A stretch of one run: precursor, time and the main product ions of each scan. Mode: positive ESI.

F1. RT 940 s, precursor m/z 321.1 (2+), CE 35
130.0	0.917
193.0	0.267
256.5	1.000
257.1	0.267
289.5	0.306
312.0	0.170
312.5	0.635
312.9	0.193
313.5	0.118
383.0	0.794
511.9	0.440
512.1	0.427
513.1	0.116
552.1	0.111

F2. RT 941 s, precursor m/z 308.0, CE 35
163.9	0.047
174.9	0.109
201.9	0.372
202.9	0.038
207.9	0.102
209.1	0.121
215.9	0.036
244.0	0.980
245.0	0.255
246.0	0.040
265.9	0.638
266.9	0.059
279.9	1.000
280.9	0.128

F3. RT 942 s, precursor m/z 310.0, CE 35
176.9	0.099
201.9	0.134
203.9	0.259
208.0	0.083
209.0	0.108
244.0	0.360
244.9	0.174
245.1	0.182
246.0	0.760
247.0	0.189
267.8	0.726
280.9	0.121
281.9	1.000
282.9	0.125

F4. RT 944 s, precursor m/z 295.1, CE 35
162.9	0.053
180.0	0.238
249.0	0.038
278.0	1.000
279.1	0.049

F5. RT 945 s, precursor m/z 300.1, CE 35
136.8	0.211
184.9	1.000
185.9	0.082
212.1	0.091
241.0	0.118
241.6	0.070
241.9	0.085
273.0	0.164
281.1	0.094
282.0	0.094
282.9	0.093
283.1	0.081
284.1	0.072
292.1	0.072

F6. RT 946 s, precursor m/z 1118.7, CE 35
741.5	0.147
837.3	0.249
842.7	0.152
854.5	0.302
1003.8	0.178
1043.0	0.181
1050.0	0.216
1069.3	0.193
1072.8	0.156
1092.8	0.187
1098.8	0.181
1100.8	0.289
1101.4	1.000
1102.1	0.298

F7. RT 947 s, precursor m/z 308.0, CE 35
164.0	0.196
174.9	0.109
179.9	0.037
202.0	0.304
202.9	0.037
207.9	0.099
209.0	0.097
237.9	0.040
244.0	0.961
245.0	0.271
265.9	0.698
266.9	0.073
279.9	1.000
280.9	0.122

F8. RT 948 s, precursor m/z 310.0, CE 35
176.9	0.080
201.9	0.132
203.8	0.234
208.0	0.072
209.0	0.091
244.0	0.323
245.0	0.236
245.9	0.744
246.9	0.146
267.8	0.569
280.9	0.122
281.9	1.000
282.7	0.075
283.0	0.100

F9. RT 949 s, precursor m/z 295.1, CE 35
144.9	0.033
162.9	0.055
180.0	0.287
249.0	0.049
278.0	1.000
279.0	0.066

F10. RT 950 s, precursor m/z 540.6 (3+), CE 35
491.1	0.158
491.4	0.121
497.8	0.037
498.0	0.037
509.5	0.119
509.8	0.086
525.6	0.091
582.5	0.042
679.7	0.041
680.3	0.046
736.2	1.000
736.8	0.855
737.2	0.372
737.8	0.050

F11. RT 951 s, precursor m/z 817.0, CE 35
242.1	0.084
343.8	0.128
345.6	0.094
345.9	0.189
347.9	0.131
437.9	0.444
438.8	0.098
439.8	1.000
440.9	0.261
441.9	0.452
531.8	0.081
533.8	0.097
534.0	0.107
535.9	0.108

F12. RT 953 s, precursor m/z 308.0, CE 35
164.0	0.066
174.8	0.118
201.9	0.339
208.0	0.080
208.9	0.099
209.1	0.087
244.0	1.000
244.9	0.294
245.9	0.063
261.0	0.205
265.9	0.654
266.9	0.068
279.9	0.905
280.9	0.143

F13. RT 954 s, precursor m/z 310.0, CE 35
176.9	0.112
201.7	0.121
201.9	0.147
203.9	0.236
208.0	0.085
208.9	0.090
243.9	0.302
245.0	0.165
246.0	0.691
246.9	0.141
267.9	0.667
280.9	0.132
281.9	1.000
282.9	0.132

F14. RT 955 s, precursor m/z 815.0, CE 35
242.0	0.090
341.8	0.054
343.8	0.172
345.9	0.157
437.8	0.880
438.9	0.153
439.9	1.000
440.9	0.117
441.9	0.206
455.6	0.078
457.5	0.057
531.9	0.138
533.8	0.171
619.1	0.083

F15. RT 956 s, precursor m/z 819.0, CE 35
244.0	0.119
343.8	0.089
345.8	0.195
347.9	0.150
437.9	0.199
439.9	1.000
440.9	0.174
441.9	0.962
442.7	0.121
442.9	0.129
443.9	0.167
533.8	0.133
534.0	0.091
535.8	0.134

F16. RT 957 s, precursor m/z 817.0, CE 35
242.0	0.084
343.9	0.104
345.9	0.173
347.9	0.059
437.9	0.409
438.9	0.068
439.9	1.000
440.9	0.201
441.8	0.381
442.9	0.068
533.8	0.144
534.0	0.127
535.9	0.063
618.9	0.060

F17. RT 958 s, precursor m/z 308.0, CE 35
174.9	0.110
179.9	0.062
201.9	0.338
208.0	0.100
209.0	0.102
215.9	0.033
237.9	0.032
244.0	0.903
244.9	0.221
261.0	0.247
265.8	0.604
266.8	0.078
279.9	1.000
280.9	0.119

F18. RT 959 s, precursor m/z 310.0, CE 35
174.9	0.084
176.9	0.080
201.9	0.135
203.9	0.282
209.0	0.080
244.0	0.321
245.0	0.251
246.0	0.725
246.9	0.205
267.8	0.721
268.9	0.090
280.9	0.123
281.9	1.000
282.9	0.128

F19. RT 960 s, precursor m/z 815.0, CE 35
241.9	0.137
343.8	0.234
345.9	0.220
347.8	0.072
437.8	0.901
438.8	0.155
439.9	1.000
440.9	0.095
441.9	0.295
457.5	0.067
457.7	0.083
531.9	0.103
533.8	0.123
534.0	0.086

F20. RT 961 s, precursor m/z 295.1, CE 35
144.9	0.035
162.9	0.067
180.0	0.068
278.0	1.000
279.0	0.077

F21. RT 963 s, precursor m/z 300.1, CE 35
110.9	0.132
185.0	1.000
186.1	0.116
241.5	0.169
258.0	0.202
273.0	0.873
274.0	0.210
280.5	0.221
280.9	0.114
281.8	0.130
282.9	0.136
287.3	0.120
290.5	0.139
291.0	0.117

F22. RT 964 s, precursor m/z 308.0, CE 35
175.0	0.103
201.9	0.259
207.8	0.037
208.0	0.062
208.9	0.108
237.8	0.036
244.0	0.757
245.0	0.177
261.0	0.057
265.8	0.483
266.9	0.068
279.9	1.000
280.9	0.112
281.9	0.032

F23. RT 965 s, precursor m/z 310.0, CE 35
176.8	0.085
201.8	0.094
203.9	0.192
207.9	0.068
209.0	0.071
244.0	0.306
244.9	0.142
245.1	0.138
246.0	0.538
247.0	0.147
267.9	0.615
280.9	0.138
281.8	1.000
282.9	0.109

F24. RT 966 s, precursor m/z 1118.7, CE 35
699.9	0.156
805.1	0.446
881.8	0.174
951.4	0.181
952.0	0.323
952.8	0.245
971.8	0.143
1006.2	0.207
1014.2	0.358
1077.3	0.229
1077.9	0.230
1098.4	0.154
1101.3	1.000
1101.5	0.786

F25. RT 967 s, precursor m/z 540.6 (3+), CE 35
491.2	0.180
491.5	0.115
491.9	0.044
509.5	0.088
509.9	0.064
510.2	0.042
525.4	0.061
525.8	0.071
583.1	0.054
679.8	0.068
736.4	1.000
736.8	0.667
737.2	0.245
737.7	0.069

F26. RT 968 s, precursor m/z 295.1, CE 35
144.9	0.033
162.8	0.066
180.0	0.075
249.0	0.059
278.0	1.000
279.0	0.064

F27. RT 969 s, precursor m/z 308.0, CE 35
174.9	0.114
180.1	0.065
201.9	0.427
208.0	0.092
209.1	0.129
238.0	0.040
244.0	1.000
245.0	0.233
265.9	0.754
266.9	0.091
267.9	0.048
279.9	0.932
280.9	0.151
282.0	0.051

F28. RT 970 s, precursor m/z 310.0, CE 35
176.9	0.074
201.9	0.153
203.9	0.293
208.0	0.076
209.0	0.118
244.0	0.318
245.0	0.227
246.0	0.718
246.9	0.214
267.9	0.689
268.9	0.082
280.9	0.178
281.9	1.000
282.9	0.134

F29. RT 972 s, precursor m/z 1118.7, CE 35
681.2	0.132
810.8	0.162
855.5	0.198
890.9	0.140
900.7	0.120
981.7	0.159
1018.6	0.122
1053.8	0.160
1072.9	0.169
1086.9	0.118
1097.7	0.160
1098.8	0.138
1101.2	0.745
1101.4	1.000

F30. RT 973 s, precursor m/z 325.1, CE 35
118.0	0.030
145.0	1.000
146.0	0.088
163.0	0.077
268.1	0.312
269.1	0.060

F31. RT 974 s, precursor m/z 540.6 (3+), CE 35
453.4	0.042
491.0	0.186
491.5	0.145
497.8	0.042
509.7	0.121
525.3	0.054
525.8	0.051
582.6	0.039
679.8	0.060
680.3	0.056
736.3	1.000
736.7	0.993
737.3	0.322
737.7	0.104

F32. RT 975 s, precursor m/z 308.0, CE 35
174.9	0.096
180.0	0.045
201.9	0.281
202.9	0.042
208.0	0.076
208.9	0.090
237.8	0.046
244.0	1.000
245.0	0.331
245.9	0.039
265.9	0.685
266.9	0.089
279.9	0.970
280.9	0.116

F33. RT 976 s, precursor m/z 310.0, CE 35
174.9	0.078
176.9	0.075
201.9	0.119
203.9	0.253
208.9	0.082
244.0	0.312
244.9	0.218
246.0	0.721
247.0	0.189
267.9	0.638
268.9	0.108
281.0	0.141
281.9	1.000
282.9	0.100

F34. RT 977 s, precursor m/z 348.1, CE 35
123.0	0.162
151.0	0.229
168.9	1.000
169.9	0.079
180.0	0.095
185.9	0.083
330.6	0.032
330.9	0.032

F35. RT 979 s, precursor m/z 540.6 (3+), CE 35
491.1	0.198
491.5	0.142
497.7	0.060
509.6	0.117
510.1	0.070
525.5	0.049
525.8	0.055
582.4	0.057
679.8	0.075
680.2	0.045
736.4	1.000
736.8	0.769
737.3	0.307
737.7	0.086

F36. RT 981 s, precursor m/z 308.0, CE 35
174.8	0.105
180.0	0.065
201.9	0.352
202.8	0.041
208.0	0.081
209.0	0.124
237.9	0.051
244.0	1.000
244.9	0.272
245.9	0.062
265.9	0.785
266.8	0.093
279.9	0.986
280.9	0.122

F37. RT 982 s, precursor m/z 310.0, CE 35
176.7	0.073
176.9	0.076
201.9	0.110
203.9	0.276
209.0	0.103
244.0	0.280
245.0	0.180
246.0	0.720
246.9	0.175
266.9	0.085
267.8	0.695
280.9	0.124
281.9	1.000
282.9	0.114

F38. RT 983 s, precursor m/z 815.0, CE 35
343.9	0.127
345.9	0.153
437.8	0.603
438.0	0.604
438.9	0.142
439.8	1.000
441.7	0.163
441.9	0.151
457.4	0.068
531.9	0.143
533.7	0.133
533.9	0.192
618.9	0.085
619.1	0.100

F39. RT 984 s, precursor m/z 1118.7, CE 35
497.3	0.216
670.1	0.166
801.8	0.184
838.3	0.267
846.9	0.242
892.1	0.238
892.3	0.426
1042.9	0.163
1059.1	0.200
1082.2	0.186
1083.2	0.320
1086.1	0.354
1099.8	0.265
1101.4	1.000

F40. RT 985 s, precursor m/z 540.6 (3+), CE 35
491.3	0.177
497.6	0.049
509.5	0.090
509.7	0.054
509.9	0.052
510.2	0.043
525.6	0.078
555.2	0.042
582.5	0.050
680.2	0.060
736.3	1.000
736.8	0.717
737.2	0.347
737.8	0.072

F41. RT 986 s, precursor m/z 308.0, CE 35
174.9	0.093
202.0	0.225
202.9	0.043
207.9	0.059
208.9	0.112
237.9	0.037
244.0	0.859
245.0	0.230
246.0	0.033
265.9	0.507
266.9	0.093
267.9	0.032
279.9	1.000
280.9	0.084

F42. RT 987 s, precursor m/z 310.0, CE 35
176.9	0.069
201.9	0.131
203.8	0.222
209.0	0.089
211.0	0.058
243.9	0.260
245.0	0.204
246.0	0.583
246.9	0.166
266.8	0.084
267.8	0.591
280.9	0.122
281.9	1.000
282.9	0.087

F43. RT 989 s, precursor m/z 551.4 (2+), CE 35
322.0	0.276
324.1	0.885
451.3	0.451
518.1	0.281
533.2	0.451
541.5	0.246
689.9	0.306
690.3	0.397
701.4	0.262
746.9	0.279
778.2	1.000
779.2	0.477
780.3	0.256
989.4	0.302

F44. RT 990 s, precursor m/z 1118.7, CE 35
615.0	0.224
665.1	0.245
665.6	0.164
813.4	0.209
829.5	0.139
851.6	0.152
854.9	0.213
891.9	0.138
979.7	0.215
1030.9	0.191
1042.7	0.146
1073.7	0.297
1074.2	0.264
1101.3	1.000

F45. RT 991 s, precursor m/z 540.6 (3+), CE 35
491.1	0.142
491.5	0.126
497.6	0.056
509.5	0.109
509.8	0.098
510.2	0.047
525.5	0.071
525.9	0.055
679.9	0.048
680.3	0.037
736.2	1.000
736.8	0.752
737.2	0.370
737.8	0.040

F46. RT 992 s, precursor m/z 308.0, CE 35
174.9	0.112
180.0	0.045
201.9	0.379
203.0	0.048
208.0	0.097
209.0	0.118
237.8	0.062
244.0	0.999
245.0	0.282
265.8	0.674
266.8	0.090
279.9	1.000
281.0	0.128
291.1	0.052

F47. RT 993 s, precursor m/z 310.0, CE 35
176.9	0.078
201.9	0.128
203.9	0.192
244.0	0.424
245.0	0.227
245.9	0.655
246.9	0.179
266.8	0.081
267.8	0.682
268.7	0.075
280.8	0.133
281.0	0.140
281.9	1.000
282.9	0.079

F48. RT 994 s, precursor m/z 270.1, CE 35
138.9	0.046
182.1	0.031
185.0	0.326
212.0	0.037
213.1	0.034
225.8	0.030
226.0	0.048
226.3	0.064
226.9	0.046
240.9	0.040
242.9	1.000
243.7	0.041
244.0	0.111
252.8	0.041

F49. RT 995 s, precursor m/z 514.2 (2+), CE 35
266.9	0.062
390.5	1.000

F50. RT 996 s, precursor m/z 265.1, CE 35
144.9	0.170
162.1	0.032
162.8	0.469
163.8	0.040
179.9	1.000
180.9	0.064
201.9	0.046
220.8	0.068
237.9	0.085
248.0	0.981
249.0	0.100

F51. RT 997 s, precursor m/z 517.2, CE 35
270.0	1.000
391.5	0.075
391.9	0.153
392.5	0.242
392.9	0.099

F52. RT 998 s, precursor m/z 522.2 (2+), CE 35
275.0	0.036
355.8	0.051
356.1	0.032
369.3	0.043
369.6	0.039
397.5	0.237
398.5	1.000
398.9	0.607
399.5	0.195
463.8	0.036
548.9	0.226
549.7	0.040
550.0	0.054

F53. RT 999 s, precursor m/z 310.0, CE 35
176.9	0.099
201.9	0.123
203.8	0.263
208.9	0.084
209.1	0.108
209.9	0.080
243.9	0.296
245.0	0.222
246.0	0.616
247.0	0.207
267.8	0.598
280.9	0.154
281.9	1.000
283.0	0.114

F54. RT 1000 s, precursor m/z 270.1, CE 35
184.9	0.183
225.5	0.063
226.1	0.034
226.3	0.069
226.8	0.039
240.5	0.035
242.5	0.036
243.0	1.000
244.0	0.118
249.0	0.045

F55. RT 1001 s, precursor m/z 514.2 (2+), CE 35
266.9	0.044
390.4	1.000
391.0	0.257

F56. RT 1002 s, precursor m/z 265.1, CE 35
145.0	0.115
162.9	0.312
179.9	1.000
180.9	0.037
220.8	0.049
237.9	0.046
248.0	0.742
249.0	0.049

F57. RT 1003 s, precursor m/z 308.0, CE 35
174.9	0.113
201.8	0.301
202.9	0.057
203.1	0.053
208.0	0.096
209.0	0.115
237.9	0.047
243.9	0.821
245.0	0.261
265.8	0.557
266.9	0.068
279.9	1.000
280.9	0.132
291.0	0.033

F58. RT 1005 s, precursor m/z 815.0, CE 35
241.9	0.111
244.0	0.051
343.8	0.172
345.9	0.199
437.9	0.804
438.9	0.205
439.9	1.000
440.8	0.125
441.9	0.244
457.4	0.091
531.6	0.095
531.9	0.170
533.9	0.142
619.0	0.051

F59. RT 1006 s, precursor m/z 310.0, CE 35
176.9	0.087
201.9	0.143
203.9	0.262
208.9	0.109
244.0	0.380
244.9	0.212
245.9	0.728
246.8	0.147
247.0	0.140
267.8	0.776
280.8	0.089
281.0	0.087
281.9	1.000
282.9	0.130

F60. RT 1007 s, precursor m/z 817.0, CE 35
242.0	0.129
343.9	0.129
345.9	0.177
347.8	0.093
437.8	0.471
438.7	0.064
439.9	1.000
440.8	0.195
441.9	0.338
457.2	0.066
457.4	0.083
533.9	0.158
536.0	0.074
619.0	0.058

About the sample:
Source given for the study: Lotus japonicus
MS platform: LTQ-FT (Thermo Fisher Scientific)
This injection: organism: Lotus japonicus; ecotype: B-129; tissue: leaf
Data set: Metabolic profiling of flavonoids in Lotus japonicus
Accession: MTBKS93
